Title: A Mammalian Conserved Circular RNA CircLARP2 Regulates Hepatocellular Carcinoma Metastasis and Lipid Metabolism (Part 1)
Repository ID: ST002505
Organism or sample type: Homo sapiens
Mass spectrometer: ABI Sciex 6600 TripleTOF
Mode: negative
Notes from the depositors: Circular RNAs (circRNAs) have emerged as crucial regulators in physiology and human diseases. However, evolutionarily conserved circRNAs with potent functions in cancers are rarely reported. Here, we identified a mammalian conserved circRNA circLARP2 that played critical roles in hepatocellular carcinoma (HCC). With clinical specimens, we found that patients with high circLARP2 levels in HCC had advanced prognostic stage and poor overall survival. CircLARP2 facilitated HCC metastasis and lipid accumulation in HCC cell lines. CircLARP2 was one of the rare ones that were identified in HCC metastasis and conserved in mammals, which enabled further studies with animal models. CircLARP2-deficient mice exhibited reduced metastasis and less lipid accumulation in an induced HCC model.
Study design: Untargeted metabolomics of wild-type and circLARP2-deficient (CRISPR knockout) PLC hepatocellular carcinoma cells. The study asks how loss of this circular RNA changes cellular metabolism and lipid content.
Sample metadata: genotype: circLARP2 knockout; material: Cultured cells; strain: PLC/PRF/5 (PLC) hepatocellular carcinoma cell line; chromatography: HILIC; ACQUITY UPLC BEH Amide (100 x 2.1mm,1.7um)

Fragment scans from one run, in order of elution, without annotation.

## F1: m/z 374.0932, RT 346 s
[61.9895, 100]

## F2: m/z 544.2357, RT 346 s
[113.0284, 36]; [118.0516, 54]; [118.0592, 18]; [120.0523, 18]; [198.0791, 18]; [200.0537, 18]; [257.1210, 18]; [367.1788, 18]; [385.1671, 36]; [385.1864, 54]; [385.2029, 36]; [482.2056, 18]; [500.2176, 89]; [544.2411, 100]

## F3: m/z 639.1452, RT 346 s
[200.0537, 15]; [259.0918, 100]; [298.1547, 15]; [369.1874, 25]; [637.3605, 15]

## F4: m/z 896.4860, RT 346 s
[259.0895, 3]; [639.3593, 24]; [893.6580, 1]; [896.4872, 100]

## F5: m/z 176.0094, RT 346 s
[74.0229, 100]; [74.9640, 17]; [118.0515, 25]

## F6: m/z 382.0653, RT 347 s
[78.9564, 32]; [86.0223, 16]; [112.0356, 32]; [118.0454, 16]; [127.0471, 16]; [128.0325, 32]; [143.0407, 32]; [174.0173, 32]; [174.0340, 48]; [175.0159, 64]; [177.0330, 32]; [203.0759, 80]; [206.0482, 32]; [241.0080, 100]

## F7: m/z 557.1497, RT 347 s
[118.0484, 7]; [173.0917, 42]; [245.0451, 100]; [259.0894, 29]

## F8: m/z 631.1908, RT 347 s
[113.0164, 8]; [118.0530, 17]; [143.0390, 8]; [152.9903, 8]; [157.0367, 8]; [161.0432, 25]; [171.0035, 8]; [187.0440, 8]; [200.0516, 8]; [245.0429, 86]; [259.0871, 42]; [463.1255, 25]; [481.1476, 17]; [631.1849, 100]

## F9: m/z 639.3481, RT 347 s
[259.1007, 2]; [369.1845, 1]; [639.3411, 100]

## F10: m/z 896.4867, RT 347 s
[639.3376, 17]; [640.3328, 2]; [893.6407, 1]; [896.4825, 100]

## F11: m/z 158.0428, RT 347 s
[41.9987, 50]; [60.0174, 25]; [61.9884, 75]; [72.0452, 50]; [74.0278, 100]

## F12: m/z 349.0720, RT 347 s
[59.0114, 20]; [71.0113, 40]; [74.0241, 20]; [78.9589, 20]; [85.0269, 60]; [89.0286, 40]; [110.0294, 20]; [110.9821, 20]; [113.0223, 100]; [132.9941, 20]; [152.9903, 20]; [161.0396, 20]; [195.0707, 20]; [245.0341, 20]

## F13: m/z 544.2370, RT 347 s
[118.0515, 61]; [119.0521, 15]; [245.0363, 31]; [257.1231, 31]; [259.0939, 31]; [268.0865, 15]; [308.1186, 15]; [367.1678, 15]; [385.1806, 100]; [482.1806, 15]; [482.1991, 31]; [483.2148, 15]; [500.1922, 76]; [500.2267, 46]

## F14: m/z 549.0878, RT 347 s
[41.9960, 8]; [111.0221, 49]; [118.0530, 15]; [259.0871, 23]; [268.0956, 15]; [316.0069, 23]; [323.0294, 23]; [437.0502, 44]; [457.0494, 15]; [500.1985, 15]; [500.2267, 15]; [544.2342, 30]; [544.2506, 15]; [549.0800, 100]

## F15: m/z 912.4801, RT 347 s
[245.0429, 1]; [574.3079, 1]; [618.2643, 4]; [618.2957, 1]; [618.3201, 1]; [853.0814, 1]; [909.5975, 1]; [912.4773, 100]

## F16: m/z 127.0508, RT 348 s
[40.0237, 100]; [44.9981, 50]; [74.0290, 100]; [81.0489, 100]

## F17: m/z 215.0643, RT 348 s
[74.0266, 100]; [118.0500, 44]

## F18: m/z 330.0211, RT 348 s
[74.0206, 22]; [78.9601, 29]; [118.0500, 60]; [131.0809, 7]; [136.0482, 7]; [145.0628, 40]; [152.9921, 100]; [171.0054, 76]; [173.1010, 15]; [189.0770, 7]; [211.0012, 7]; [245.0386, 97]

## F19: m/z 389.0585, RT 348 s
[57.9723, 33]; [59.0125, 33]; [74.0242, 33]; [100.0059, 67]; [118.0485, 67]; [125.0688, 33]; [128.0341, 33]; [145.0662, 67]; [152.9921, 100]; [187.0229, 67]; [226.0225, 67]; [245.0364, 67]; [291.0761, 67]; [343.0727, 67]

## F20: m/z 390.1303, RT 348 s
[74.0193, 33]; [100.0002, 67]; [118.0500, 33]; [123.0561, 33]; [125.0704, 67]; [128.0278, 33]; [155.0848, 67]; [169.0614, 67]; [178.0591, 67]; [187.0172, 67]; [199.0711, 100]; [241.0671, 67]; [299.1041, 67]; [344.0650, 67]

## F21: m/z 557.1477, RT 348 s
[118.0531, 9]; [245.0452, 100]; [259.0895, 5]

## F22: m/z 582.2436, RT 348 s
[152.9939, 8]; [245.0430, 100]; [259.0895, 16]; [301.0782, 8]; [318.0962, 8]; [318.1137, 8]; [418.1649, 16]; [462.1918, 16]; [462.2190, 8]; [538.2066, 16]; [582.2351, 35]

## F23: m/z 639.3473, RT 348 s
[118.0470, 1]; [134.0463, 1]; [241.1325, 1]; [245.0364, 1]; [245.0496, 1]; [259.0850, 2]; [328.0443, 2]; [414.2348, 1]; [460.0766, 1]; [471.2499, 1]; [522.2621, 1]; [595.1321, 4]; [637.3427, 1]; [639.3485, 100]

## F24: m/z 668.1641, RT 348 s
[245.0408, 20]; [259.0940, 31]; [260.0992, 6]; [386.0831, 46]; [457.0586, 6]; [595.1527, 6]; [639.3414, 100]; [640.3331, 17]

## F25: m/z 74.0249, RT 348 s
[45.0009, 33]; [74.0230, 100]

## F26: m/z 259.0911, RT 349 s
[74.0242, 99]; [118.0500, 100]

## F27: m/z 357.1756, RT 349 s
[74.0230, 64]; [118.0516, 100]

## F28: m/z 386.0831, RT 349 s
[78.9564, 7]; [152.9939, 35]; [171.0036, 13]; [245.0408, 100]

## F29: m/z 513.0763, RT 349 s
[152.9956, 8]; [171.0054, 4]; [245.0408, 100]; [513.0804, 4]

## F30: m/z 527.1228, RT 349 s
[152.9939, 5]; [245.0430, 100]; [259.0895, 17]; [386.0831, 24]

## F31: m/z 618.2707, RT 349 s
[245.0452, 61]; [253.1328, 6]; [259.0804, 26]; [259.0963, 32]; [385.1808, 19]; [386.0748, 19]; [500.2175, 13]; [530.2238, 13]; [556.2385, 13]; [557.2364, 13]; [574.2374, 100]; [574.2879, 13]; [588.2552, 26]; [588.2791, 19]

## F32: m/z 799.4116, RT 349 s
[245.0320, 11]; [259.0850, 46]; [260.1015, 11]; [294.0346, 23]; [385.1836, 34]; [467.2230, 11]; [574.2509, 23]; [576.0908, 11]; [576.1179, 23]; [618.2750, 61]; [618.3030, 23]; [739.1204, 11]; [799.4067, 100]

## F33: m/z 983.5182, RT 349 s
[799.4186, 1]; [980.3862, 1]; [983.5168, 100]

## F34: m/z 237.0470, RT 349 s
[74.0254, 100]; [118.0500, 57]

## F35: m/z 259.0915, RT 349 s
[74.0241, 100]; [118.0500, 86]

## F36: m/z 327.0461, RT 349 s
[74.0266, 4]; [78.9564, 18]; [80.9604, 4]; [87.0051, 4]; [96.9632, 4]; [99.0064, 4]; [116.0660, 4]; [118.0469, 4]; [152.9920, 100]; [165.0694, 4]; [170.9925, 9]; [171.0072, 71]; [207.0438, 13]; [245.0429, 95]

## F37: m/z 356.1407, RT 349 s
[74.0278, 22]; [118.0515, 100]; [171.0807, 6]; [259.0894, 6]

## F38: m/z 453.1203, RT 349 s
[74.0266, 7]; [118.0515, 100]; [171.0439, 7]; [215.0638, 16]; [259.0894, 16]

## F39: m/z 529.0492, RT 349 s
[78.9601, 8]; [118.0484, 16]; [134.0479, 8]; [152.9920, 25]; [153.0025, 8]; [171.0366, 8]; [215.0700, 16]; [245.0363, 100]; [247.0376, 8]; [259.0894, 8]; [317.0944, 8]; [350.0961, 8]; [385.0538, 16]; [485.2308, 8]

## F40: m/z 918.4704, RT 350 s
[245.0385, 14]; [245.0561, 10]; [246.0381, 5]; [259.0894, 10]; [388.0789, 5]; [397.2365, 5]; [529.2145, 5]; [661.3131, 10]; [661.3348, 10]; [888.4438, 100]; [889.4744, 26]; [900.4542, 39]; [900.4921, 14]; [901.4580, 10]

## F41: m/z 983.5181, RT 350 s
[259.0916, 1]; [888.4061, 1]; [888.4355, 1]; [888.4648, 2]; [889.4367, 1]; [918.4548, 3]; [923.4183, 1]; [980.3681, 1]; [980.4165, 1]; [983.5208, 100]

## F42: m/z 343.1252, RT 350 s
[74.0229, 7]; [78.9601, 93]; [96.9688, 10]; [100.0241, 7]; [118.0484, 21]; [140.0334, 7]; [144.0457, 5]; [152.9938, 100]; [163.1021, 7]; [171.0054, 56]; [245.0363, 7]

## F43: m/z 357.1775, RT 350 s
[59.0125, 6]; [59.0222, 6]; [88.0423, 32]; [113.0657, 17]; [113.0746, 23]; [118.0484, 100]; [119.0521, 17]; [152.9903, 11]; [159.0753, 11]; [171.0770, 11]; [216.0644, 17]; [259.0871, 11]; [259.0961, 11]; [313.1533, 17]

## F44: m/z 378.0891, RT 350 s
[74.0241, 67]; [88.0397, 33]; [118.0484, 100]; [123.0124, 67]; [140.0334, 33]; [152.9955, 33]; [153.0668, 33]; [158.0296, 67]; [159.0841, 67]; [171.0256, 33]; [193.0214, 33]; [213.0717, 33]; [215.0556, 33]; [237.0434, 67]

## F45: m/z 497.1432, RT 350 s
[74.0229, 12]; [118.0500, 100]; [169.0412, 12]; [204.0703, 12]; [205.0731, 12]; [215.0700, 59]; [218.0476, 12]; [224.0642, 12]; [232.0703, 12]; [258.2758, 12]; [259.0961, 97]; [293.0859, 12]; [299.0796, 12]; [305.0849, 24]

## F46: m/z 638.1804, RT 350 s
[101.0286, 5]; [118.0515, 5]; [179.0805, 5]; [215.0556, 10]; [259.0848, 100]; [260.0900, 5]; [294.1550, 5]; [356.0950, 10]; [400.1207, 5]; [422.1018, 5]; [515.2212, 5]; [515.2404, 5]; [594.1005, 5]; [638.1727, 5]

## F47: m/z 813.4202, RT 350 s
[118.0439, 16]; [215.0721, 31]; [259.0939, 100]; [515.2244, 16]; [557.2660, 16]; [639.3517, 47]; [694.2562, 16]; [724.3837, 16]; [807.3318, 16]

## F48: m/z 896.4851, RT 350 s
[896.4824, 100]

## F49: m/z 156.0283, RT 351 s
[59.0158, 23]; [74.0242, 100]

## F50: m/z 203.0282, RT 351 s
[61.9885, 100]; [74.0254, 14]

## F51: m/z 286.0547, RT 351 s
[61.9896, 39]; [74.0230, 39]; [79.9585, 10]; [82.0413, 10]; [107.0622, 20]; [118.0501, 29]; [124.0089, 100]; [166.0152, 10]; [180.0184, 10]; [200.1731, 10]

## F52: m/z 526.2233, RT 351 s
[78.9590, 40]; [118.0455, 20]; [154.0595, 40]; [200.0538, 20]; [214.0247, 20]; [245.0344, 60]; [259.0919, 60]; [452.1935, 60]; [452.2144, 40]; [464.1941, 40]; [482.1998, 100]; [482.2121, 40]; [496.2128, 80]; [526.2197, 60]

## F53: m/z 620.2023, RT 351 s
[89.0274, 16]; [101.0245, 31]; [118.0440, 16]; [118.0547, 31]; [143.0324, 16]; [161.0452, 100]; [162.0507, 16]; [179.0563, 46]; [215.0703, 46]; [221.0627, 16]; [245.0388, 16]; [259.0988, 62]; [263.0720, 16]; [341.1108, 31]

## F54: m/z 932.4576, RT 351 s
[641.4008, 8]; [671.3939, 8]; [671.4194, 17]; [701.3354, 8]; [701.4210, 75]; [702.3889, 8]; [702.4261, 25]; [810.1981, 8]; [872.1444, 8]; [896.4542, 8]; [897.4937, 8]; [902.8646, 8]; [932.4467, 100]

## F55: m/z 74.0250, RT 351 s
[45.0000, 100]

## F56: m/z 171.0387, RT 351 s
[74.0230, 100]

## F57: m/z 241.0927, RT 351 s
[59.0115, 14]; [71.0114, 7]; [74.0230, 55]; [78.9590, 100]; [83.0101, 7]; [85.0257, 7]; [89.0208, 14]; [96.9689, 54]; [101.0216, 7]; [120.9671, 22]; [168.9885, 7]

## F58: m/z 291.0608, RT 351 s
[61.9862, 50]; [71.0091, 50]; [74.0206, 50]; [78.9577, 100]; [87.0118, 100]; [96.9661, 50]; [98.0651, 50]; [112.0402, 50]; [118.0578, 100]; [128.0295, 100]; [129.0363, 100]; [129.0475, 100]; [138.0552, 50]; [150.0295, 50]

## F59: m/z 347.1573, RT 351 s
[74.0267, 100]; [85.0270, 50]; [85.0439, 50]; [86.9358, 50]; [88.0398, 50]; [88.9479, 50]; [103.0470, 50]; [110.0310, 100]; [113.0255, 100]; [118.0471, 50]; [127.0536, 50]; [128.0406, 50]; [159.0719, 50]; [303.1348, 100]

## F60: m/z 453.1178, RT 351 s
[74.0230, 13]; [118.0486, 100]; [156.0559, 6]; [215.0641, 26]; [232.0706, 6]; [259.0897, 26]; [312.0631, 6]; [318.9942, 6]

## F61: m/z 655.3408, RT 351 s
[118.0517, 7]; [215.0579, 7]; [259.0829, 7]; [259.0965, 14]; [611.3179, 100]; [625.3568, 7]; [655.3365, 11]

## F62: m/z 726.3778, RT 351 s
[259.0942, 7]; [303.1030, 2]; [404.2212, 2]; [422.1082, 2]; [469.2241, 2]; [611.2623, 2]; [611.3145, 9]; [645.1177, 2]; [655.3688, 5]; [655.3976, 2]; [655.4228, 2]; [682.3536, 2]; [696.3505, 2]; [726.3829, 100]

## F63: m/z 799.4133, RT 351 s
[259.0874, 7]; [370.1819, 7]; [467.2173, 7]; [469.2362, 7]; [485.2283, 7]; [524.2136, 7]; [524.2393, 7]; [611.3005, 7]; [693.0173, 7]; [726.3640, 54]; [726.4169, 14]; [727.3527, 7]; [727.3868, 7]; [799.4034, 100]

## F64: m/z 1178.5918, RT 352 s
[259.0829, 4]; [726.3488, 4]; [726.3753, 4]; [726.4018, 4]; [799.3835, 7]; [940.4401, 4]; [1117.0956, 6]; [1118.5472, 6]; [1146.5217, 4]; [1148.5447, 7]; [1148.6019, 7]; [1160.5189, 4]; [1160.5525, 4]; [1178.5870, 100]

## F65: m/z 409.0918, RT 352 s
[74.0242, 18]; [87.0104, 9]; [100.0396, 5]; [118.0485, 100]; [125.0233, 5]; [127.0503, 5]; [128.0358, 5]; [142.0510, 5]; [171.0202, 5]; [171.0349, 9]; [215.0598, 33]; [259.0285, 9]; [259.0941, 9]; [268.1004, 9]

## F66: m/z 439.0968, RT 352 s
[74.0230, 9]; [99.0527, 9]; [100.0087, 9]; [118.0501, 18]; [119.0537, 18]; [143.0441, 64]; [153.0686, 100]; [175.0105, 9]; [177.0313, 74]; [197.0541, 94]; [209.0037, 9]; [259.0963, 9]; [260.1015, 9]; [290.0821, 9]

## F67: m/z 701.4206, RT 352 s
[118.0470, 2]; [128.0342, 2]; [143.0509, 4]; [153.0669, 10]; [177.0332, 6]; [177.0463, 2]; [197.0581, 6]; [482.0668, 2]; [483.0608, 2]; [594.9952, 2]; [641.3932, 4]; [658.3071, 4]; [671.4081, 8]; [701.4132, 100]

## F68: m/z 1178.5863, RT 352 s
[259.0918, 5]; [671.3972, 5]; [701.3909, 5]; [701.4058, 11]; [702.4146, 5]; [702.4481, 3]; [1117.0996, 3]; [1118.4808, 3]; [1118.5466, 5]; [1148.5203, 5]; [1148.5632, 8]; [1148.6013, 5]; [1160.5806, 5]; [1178.5719, 100]

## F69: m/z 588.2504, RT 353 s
[96.0068, 17]; [114.0195, 26]; [114.0285, 17]; [118.0485, 26]; [130.0902, 43]; [171.0367, 17]; [196.0691, 26]; [215.0640, 43]; [327.1542, 35]; [349.1505, 100]; [447.2051, 43]; [514.2589, 26]; [544.2772, 81]; [558.7767, 26]

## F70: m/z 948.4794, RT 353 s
[200.0518, 14]; [259.0828, 28]; [259.0963, 28]; [611.2933, 42]; [611.3454, 14]; [625.3530, 14]; [625.3776, 14]; [655.2822, 14]; [655.3325, 42]; [655.3937, 28]; [799.3911, 100]; [829.4162, 42]; [888.4571, 28]; [948.4673, 56]

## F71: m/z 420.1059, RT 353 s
[74.0278, 33]; [109.0441, 33]; [112.0371, 33]; [113.0269, 67]; [118.0455, 67]; [119.0368, 67]; [128.0294, 33]; [130.0806, 33]; [142.0426, 33]; [148.0242, 33]; [156.0224, 33]; [199.1088, 67]; [263.0969, 67]; [279.1027, 100]

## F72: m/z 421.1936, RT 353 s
[59.0104, 4]; [74.0230, 13]; [84.0451, 4]; [112.0416, 9]; [118.0501, 38]; [123.0172, 9]; [245.0959, 9]; [259.0963, 13]; [263.0992, 9]; [281.1087, 100]; [286.0232, 9]; [289.1113, 13]; [289.1352, 9]; [290.0438, 9]

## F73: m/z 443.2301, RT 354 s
[74.0230, 12]; [118.0470, 17]; [145.0679, 12]; [158.0933, 12]; [162.0720, 12]; [211.1216, 17]; [211.1339, 12]; [229.1280, 42]; [258.1134, 12]; [259.0262, 12]; [281.1087, 12]; [301.1587, 12]; [303.0979, 12]; [443.2322, 100]

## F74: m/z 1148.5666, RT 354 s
[229.1322, 10]; [259.0828, 10]; [302.1422, 5]; [443.2204, 10]; [443.2440, 5]; [991.1155, 5]; [1060.9730, 5]; [1086.8973, 5]; [1087.0642, 5]; [1088.2273, 5]; [1089.1453, 5]; [1118.5465, 15]; [1130.5905, 10]; [1148.5583, 100]

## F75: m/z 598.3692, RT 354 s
[74.0242, 6]; [118.0485, 6]; [130.0838, 6]; [143.1198, 6]; [171.0294, 6]; [176.0120, 12]; [270.1474, 12]; [281.1016, 6]; [359.0073, 6]; [457.1098, 6]; [491.2171, 12]; [510.9375, 12]; [556.3480, 12]; [598.3657, 100]

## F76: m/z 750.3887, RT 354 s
[118.0516, 4]; [215.0743, 4]; [259.0873, 4]; [259.1008, 4]; [400.1912, 4]; [423.3097, 4]; [446.0707, 4]; [504.1190, 4]; [548.0832, 4]; [565.0286, 4]; [586.1443, 4]; [598.3760, 12]; [689.1384, 12]; [750.3828, 100]

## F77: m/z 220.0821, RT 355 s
[56.9975, 25]; [61.9862, 25]; [74.0230, 100]; [75.0042, 25]; [78.9189, 50]; [88.0371, 50]; [96.0453, 25]; [118.0409, 25]; [118.0531, 75]; [135.0275, 50]; [140.0318, 25]

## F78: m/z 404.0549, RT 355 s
[61.9884, 100]; [64.9514, 35]; [74.0181, 12]; [96.0426, 12]; [112.0371, 12]; [118.0516, 12]; [130.0261, 24]; [143.0475, 35]; [146.0257, 12]; [174.0248, 35]; [175.0160, 24]; [177.0312, 24]; [199.0156, 24]; [206.0463, 24]

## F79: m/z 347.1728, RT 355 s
[71.0090, 20]; [88.0397, 100]; [89.0260, 20]; [113.0179, 20]; [118.0485, 40]; [257.0084, 20]; [258.1291, 20]; [259.0194, 20]; [259.0872, 40]

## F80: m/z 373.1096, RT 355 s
[59.0136, 100]; [74.0230, 50]; [75.0030, 50]; [87.0523, 50]; [88.0397, 100]; [89.0220, 50]; [118.0485, 100]; [135.0226, 50]; [158.0880, 50]; [166.0838, 50]; [173.1288, 50]; [198.0850, 50]; [217.1129, 100]

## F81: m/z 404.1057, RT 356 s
[61.9884, 100]; [64.9502, 20]; [74.0218, 7]; [155.0219, 7]; [156.0242, 7]; [171.0440, 13]; [199.0156, 20]; [217.9937, 7]; [230.9906, 7]; [313.1286, 13]

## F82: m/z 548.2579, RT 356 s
[130.0854, 7]; [176.0082, 7]; [211.1155, 7]; [229.1258, 7]; [267.0913, 14]; [384.1749, 29]; [384.1942, 22]; [385.1863, 14]; [422.0443, 14]; [428.2037, 36]; [443.2025, 14]; [443.2469, 14]; [504.2198, 29]; [548.2542, 100]

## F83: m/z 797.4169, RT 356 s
[267.0982, 16]; [284.1157, 5]; [384.1942, 11]; [428.1891, 5]; [428.2066, 11]; [429.2161, 5]; [504.2325, 5]; [548.2443, 5]; [654.0416, 5]; [692.0221, 5]; [735.0157, 5]; [736.0599, 11]; [736.0751, 11]; [797.4096, 100]

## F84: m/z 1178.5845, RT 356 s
[259.0895, 40]; [694.3380, 20]; [797.3660, 20]; [797.4175, 80]; [797.4413, 20]; [797.4612, 20]; [798.4099, 40]; [1118.5369, 40]; [1118.5745, 40]; [1146.5209, 40]; [1148.5629, 100]; [1148.6343, 40]; [1149.5679, 40]; [1160.5610, 40]

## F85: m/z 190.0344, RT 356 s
[61.9884, 100]; [88.0384, 50]; [92.0247, 50]; [119.0292, 50]; [148.0123, 50]

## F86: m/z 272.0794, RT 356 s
[42.0006, 100]; [74.0266, 100]; [118.0471, 100]; [119.0445, 100]; [128.0311, 100]; [138.0568, 100]; [168.0673, 100]; [187.0653, 100]

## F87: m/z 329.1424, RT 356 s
[74.0242, 75]; [100.0003, 25]; [113.0299, 25]; [123.0437, 25]; [127.0868, 50]; [141.0179, 25]; [171.0625, 25]; [171.0754, 100]; [185.0567, 25]; [185.0892, 25]; [210.0838, 25]; [285.2349, 25]

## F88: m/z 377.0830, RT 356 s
[59.0147, 67]; [61.9873, 33]; [74.0206, 33]; [89.0208, 33]; [110.9881, 33]; [118.0501, 100]; [119.0323, 33]; [133.0105, 33]; [150.0415, 67]; [173.0993, 33]; [201.9643, 33]; [215.1114, 33]; [259.0942, 33]; [307.0765, 33]

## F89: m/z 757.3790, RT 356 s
[118.0425, 11]; [252.0855, 11]; [259.0874, 11]; [323.1687, 11]; [397.1669, 11]; [465.2421, 23]; [480.2393, 11]; [497.2368, 11]; [497.2744, 46]; [556.3117, 11]; [709.3549, 11]; [727.3677, 100]; [728.3647, 11]; [728.3875, 11]

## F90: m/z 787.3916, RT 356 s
[229.1004, 9]; [259.0942, 13]; [326.1157, 9]; [341.0847, 9]; [497.2712, 58]; [727.3752, 100]; [728.3533, 13]; [739.3616, 9]; [755.3605, 9]; [757.3778, 82]; [758.3835, 9]; [758.4029, 13]; [770.3720, 9]; [787.3990, 31]

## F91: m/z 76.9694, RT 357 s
[59.9706, 100]; [76.9701, 100]
